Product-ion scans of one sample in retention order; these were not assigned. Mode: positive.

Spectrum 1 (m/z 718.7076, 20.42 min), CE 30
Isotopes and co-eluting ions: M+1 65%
| m/z | Rel. Int. |
| :--- | :--- |
| 161.500 | 904 |
| 133.086 | 875 |
| 119.539 | 938 |
| 92.585 | 1000 |

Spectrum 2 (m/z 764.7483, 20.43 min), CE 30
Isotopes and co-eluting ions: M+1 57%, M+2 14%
| m/z | Rel. Int. |
| :--- | :--- |
| 102.127 | 366 |
| 89.115 | 37 |
| 88.112 | 1000 |

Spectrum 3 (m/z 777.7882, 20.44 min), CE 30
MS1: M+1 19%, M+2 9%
| m/z | Rel. Int. |
| :--- | :--- |
| 706.483 | 24 |
| 549.489 | 52 |
| 535.472 | 33 |
| 521.458 | 58 |
| 493.425 | 31 |
| 350.311 | 27 |
| 285.185 | 23 |
| 156.032 | 26 |
| 123.116 | 31 |
| 109.101 | 32 |
| 103.131 | 59 |
| 102.127 | 1000 |
| 95.085 | 23 |
| 89.059 | 25 |

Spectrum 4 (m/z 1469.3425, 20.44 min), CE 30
| m/z | Rel. Int. |
| :--- | :--- |
| 641.478 | 1000 |
| 502.968 | 969 |
| 408.783 | 881 |
| 212.277 | 931 |

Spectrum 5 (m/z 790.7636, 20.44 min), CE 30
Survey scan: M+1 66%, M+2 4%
| m/z | Rel. Int. |
| :--- | :--- |
| 533.458 | 20 |
| 89.059 | 29 |
| 88.112 | 1000 |

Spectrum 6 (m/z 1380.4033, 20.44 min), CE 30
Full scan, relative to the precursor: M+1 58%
| m/z | Rel. Int. |
| :--- | :--- |
| 1242.308 | 833 |
| 1065.895 | 1000 |
| 616.349 | 764 |

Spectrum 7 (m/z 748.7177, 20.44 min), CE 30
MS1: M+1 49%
| m/z | Rel. Int. |
| :--- | :--- |
| 314.974 | 1000 |
| 259.728 | 911 |
| 251.693 | 850 |
| 229.460 | 970 |

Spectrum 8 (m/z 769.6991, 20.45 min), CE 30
| m/z | Rel. Int. |
| :--- | :--- |
| 722.384 | 1000 |
| 586.626 | 853 |
| 461.139 | 941 |
| 383.731 | 899 |
| 165.128 | 796 |
| 109.101 | 793 |

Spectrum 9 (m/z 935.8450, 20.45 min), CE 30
| m/z | Rel. Int. |
| :--- | :--- |
| 615.531 | 1000 |
| 516.797 | 438 |
| 292.936 | 431 |
| 202.168 | 563 |
| 159.117 | 444 |
| 149.132 | 493 |
| 122.105 | 646 |

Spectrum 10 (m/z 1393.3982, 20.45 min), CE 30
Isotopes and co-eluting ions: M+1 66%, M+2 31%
| m/z | Rel. Int. |
| :--- | :--- |
| 1380.529 | 1000 |
| 544.993 | 935 |
| 300.889 | 844 |
| 245.216 | 922 |
| 213.141 | 859 |
| 184.075 | 896 |

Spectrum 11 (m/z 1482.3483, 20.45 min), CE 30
| m/z | Rel. Int. |
| :--- | :--- |
| 1248.326 | 1000 |
| 389.374 | 766 |
| 263.479 | 833 |

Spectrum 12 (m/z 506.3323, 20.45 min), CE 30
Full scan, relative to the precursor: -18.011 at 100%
| m/z | Rel. Int. |
| :--- | :--- |
| 112.536 | 109 |
| 102.128 | 237 |
| 97.065 | 99 |
| 88.112 | 1000 |
| 83.850 | 110 |

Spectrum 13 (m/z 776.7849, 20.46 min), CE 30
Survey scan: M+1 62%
| m/z | Rel. Int. |
| :--- | :--- |
| 133.086 | 38 |
| 102.127 | 1000 |
| 89.059 | 39 |
| 88.112 | 34 |

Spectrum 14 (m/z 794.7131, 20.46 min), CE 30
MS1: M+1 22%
| m/z | Rel. Int. |
| :--- | :--- |
| 552.502 | 781 |
| 551.493 | 975 |
| 550.488 | 574 |
| 537.484 | 538 |
| 536.469 | 711 |
| 535.457 | 406 |
| 524.473 | 450 |
| 510.453 | 875 |
| 509.447 | 860 |
| 508.443 | 994 |
| 507.436 | 576 |
| 434.892 | 357 |
| 294.939 | 377 |
| 162.989 | 365 |
| 123.117 | 416 |
| 121.101 | 449 |
| 111.117 | 386 |
| 109.102 | 863 |
| 96.088 | 628 |
| 95.085 | 1000 |

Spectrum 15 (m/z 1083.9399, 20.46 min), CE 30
| m/z | Rel. Int. |
| :--- | :--- |
| 377.953 | 339 |
| 373.700 | 368 |
| 343.057 | 382 |
| 310.312 | 1000 |
| 151.033 | 423 |

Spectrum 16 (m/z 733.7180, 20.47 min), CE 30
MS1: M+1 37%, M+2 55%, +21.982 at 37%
| m/z | Rel. Int. |
| :--- | :--- |
| 494.739 | 1000 |
| 194.772 | 896 |
| 136.996 | 997 |
| 111.100 | 836 |
| 88.113 | 941 |

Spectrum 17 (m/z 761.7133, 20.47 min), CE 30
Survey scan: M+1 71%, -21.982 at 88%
| m/z | Rel. Int. |
| :--- | :--- |
| 758.484 | 118 |
| 530.906 | 124 |
| 328.476 | 107 |
| 230.638 | 110 |
| 98.814 | 107 |
| 98.728 | 116 |
| 88.112 | 1000 |

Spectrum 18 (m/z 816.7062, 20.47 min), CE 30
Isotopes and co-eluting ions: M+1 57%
| m/z | Rel. Int. |
| :--- | :--- |
| 757.480 | 332 |
| 669.099 | 344 |
| 575.506 | 776 |
| 531.448 | 642 |
| 323.244 | 340 |
| 322.143 | 337 |
| 274.249 | 383 |
| 230.073 | 373 |
| 193.990 | 337 |
| 184.074 | 413 |
| 140.816 | 337 |
| 121.101 | 493 |
| 116.986 | 376 |
| 88.112 | 1000 |

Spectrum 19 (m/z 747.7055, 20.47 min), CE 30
| m/z | Rel. Int. |
| :--- | :--- |
| 421.931 | 1000 |
| 144.167 | 921 |
| 133.086 | 946 |
| 106.982 | 951 |

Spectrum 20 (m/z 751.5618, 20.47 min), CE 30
| m/z | Rel. Int. |
| :--- | :--- |
| 111.480 | 37 |
| 102.128 | 53 |
| 99.636 | 38 |
| 89.115 | 96 |
| 88.112 | 1000 |

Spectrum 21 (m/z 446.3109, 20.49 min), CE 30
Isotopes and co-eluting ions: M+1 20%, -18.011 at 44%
| m/z | Rel. Int. |
| :--- | :--- |
| 102.127 | 348 |
| 88.112 | 1000 |
| 74.096 | 91 |
| 54.983 | 93 |

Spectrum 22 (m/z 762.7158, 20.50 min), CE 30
| m/z | Rel. Int. |
| :--- | :--- |
| 363.077 | 67 |
| 116.140 | 68 |
| 94.687 | 67 |
| 88.112 | 1000 |

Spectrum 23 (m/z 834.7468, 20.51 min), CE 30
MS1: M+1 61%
| m/z | Rel. Int. |
| :--- | :--- |
| 587.569 | 463 |
| 575.493 | 671 |
| 564.505 | 564 |
| 563.490 | 684 |
| 538.482 | 521 |
| 537.480 | 1000 |
| 536.469 | 824 |
| 535.465 | 897 |
| 322.060 | 385 |
| 154.894 | 377 |
| 111.117 | 425 |
| 111.084 | 367 |
| 95.086 | 673 |

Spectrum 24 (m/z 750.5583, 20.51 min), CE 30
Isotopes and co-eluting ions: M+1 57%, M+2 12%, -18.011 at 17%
| m/z | Rel. Int. |
| :--- | :--- |
| 102.128 | 38 |
| 95.245 | 25 |
| 88.112 | 1000 |

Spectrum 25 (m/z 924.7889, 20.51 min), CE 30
| m/z | Rel. Int. |
| :--- | :--- |
| 795.098 | 1000 |
| 626.144 | 900 |
| 526.002 | 978 |
| 258.151 | 998 |
| 169.901 | 862 |

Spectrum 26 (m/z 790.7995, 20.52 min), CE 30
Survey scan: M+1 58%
| m/z | Rel. Int. |
| :--- | :--- |
| 102.127 | 1000 |
| 89.060 | 22 |
| 88.112 | 44 |

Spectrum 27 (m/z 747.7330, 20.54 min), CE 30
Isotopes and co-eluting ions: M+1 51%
| m/z | Rel. Int. |
| :--- | :--- |
| 175.306 | 481 |
| 133.086 | 1000 |
| 89.060 | 808 |
| 88.252 | 492 |
| 88.112 | 511 |

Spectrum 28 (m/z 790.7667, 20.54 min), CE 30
| m/z | Rel. Int. |
| :--- | :--- |
| 256.792 | 20 |
| 184.073 | 28 |
| 133.086 | 36 |
| 102.127 | 1000 |
| 99.112 | 20 |
| 89.060 | 41 |
| 88.112 | 43 |

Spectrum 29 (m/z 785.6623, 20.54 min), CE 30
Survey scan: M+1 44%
| m/z | Rel. Int. |
| :--- | :--- |
| 785.667 | 1000 |
| 347.907 | 123 |
| 286.537 | 126 |
| 190.218 | 115 |
| 177.667 | 126 |
| 132.812 | 124 |

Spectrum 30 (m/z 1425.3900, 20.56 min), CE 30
| m/z | Rel. Int. |
| :--- | :--- |
| 430.089 | 76 |
| 429.089 | 164 |
| 417.036 | 64 |
| 415.037 | 145 |
| 401.986 | 54 |
| 400.984 | 133 |
| 361.025 | 103 |
| 360.030 | 202 |
| 359.028 | 480 |
| 357.068 | 158 |
| 356.070 | 309 |
| 355.069 | 842 |
| 344.976 | 118 |
| 342.018 | 131 |
| 341.018 | 296 |
| 301.060 | 94 |
| 300.061 | 254 |
| 299.062 | 748 |
| 295.102 | 62 |
| 286.012 | 86 |
| 285.009 | 390 |
| 283.049 | 80 |
| 282.053 | 161 |
| 281.051 | 527 |
| 267.000 | 93 |
| 240.095 | 108 |
| 239.094 | 565 |
| 226.044 | 131 |
| 225.042 | 654 |
| 223.085 | 59 |
| 222.085 | 265 |
| 221.084 | 1000 |
| 207.033 | 106 |
| 167.056 | 100 |
| 150.046 | 74 |
| 149.045 | 796 |

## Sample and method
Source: Caenorhabditis elegans
MS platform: Thermo Orbitrap ID-X Tribrid
Material: whole worms (day 1 adults)
Time: day 1 adult
Medium: NGM plates with OP50, 51 mM NaCl
Genotype: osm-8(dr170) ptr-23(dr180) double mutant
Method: positive mode lipidomics, C18
Run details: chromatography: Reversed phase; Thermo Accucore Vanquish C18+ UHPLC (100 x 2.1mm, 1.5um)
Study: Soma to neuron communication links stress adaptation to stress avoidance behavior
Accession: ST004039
